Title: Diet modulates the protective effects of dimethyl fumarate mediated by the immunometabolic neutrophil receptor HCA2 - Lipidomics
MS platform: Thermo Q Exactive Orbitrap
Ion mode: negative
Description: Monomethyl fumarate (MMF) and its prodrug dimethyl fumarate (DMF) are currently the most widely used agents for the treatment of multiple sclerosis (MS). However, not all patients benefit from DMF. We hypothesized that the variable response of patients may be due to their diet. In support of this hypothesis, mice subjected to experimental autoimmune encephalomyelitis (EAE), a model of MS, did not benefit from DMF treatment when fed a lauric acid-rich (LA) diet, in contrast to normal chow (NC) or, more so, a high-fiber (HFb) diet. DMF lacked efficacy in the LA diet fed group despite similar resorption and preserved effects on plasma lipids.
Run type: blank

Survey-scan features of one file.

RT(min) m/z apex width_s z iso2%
29.87 924.788 2.8e4 35 - -
29.87 582.788 2.4e4 7 - -
29.87 665.845 1.7e4 11 - -
29.89 851.093 2.9e4 263 - -
29.89 1215.801 2.3e4 36 - -
29.89 688.430 1.8e4 24 - -
29.91 978.760 4.6e4 334 - -
29.91 1105.813 2.9e4 35 - -
29.91 1061.797 2.1e4 14 - -
29.91 380.885 2.0e4 22 - -
29.91 701.446 1.8e4 20 - -
29.94 772.884 3.0e4 29 - -
29.94 848.865 2.7e4 17 - -
29.94 850.904 2.6e4 117 - -
29.94 1333.145 2.4e4 32 - -
29.94 1540.722 2.3e4 13 - -
29.94 766.921 2.2e4 8 - -
29.94 1022.797 2.1e4 57 - -
29.94 688.741 2.0e4 19 - -
29.94 651.366 2.0e4 34 - -
29.94 473.091 1.9e4 13 - -
29.96 1486.752 3.9e4 56 - -
29.96 410.813 2.1e4 29 - -
29.96 780.492 2.1e4 43 - -
29.96 855.617 2.1e4 9 - -
29.96 780.878 2.0e4 28 - -
29.96 502.781 1.8e4 32 - -
29.96 699.480 1.7e4 11 - -
29.98 1079.829 3.2e4 74 - -
29.98 1212.993 2.4e4 29 - -
29.98 1001.814 2.4e4 20 - -
29.98 729.512 2.3e4 8 - -
29.98 1260.743 2.0e4 12 - -
29.98 1266.986 1.9e4 16 - -
29.98 806.525 1.7e4 19 - -
30.00 1134.796 2.8e4 62 - -
30.00 1184.962 2.8e4 30 - -
30.00 740.850 2.3e4 10 - -
30.00 1296.088 2.3e4 8 - -
30.00 869.849 2.0e4 20 - -
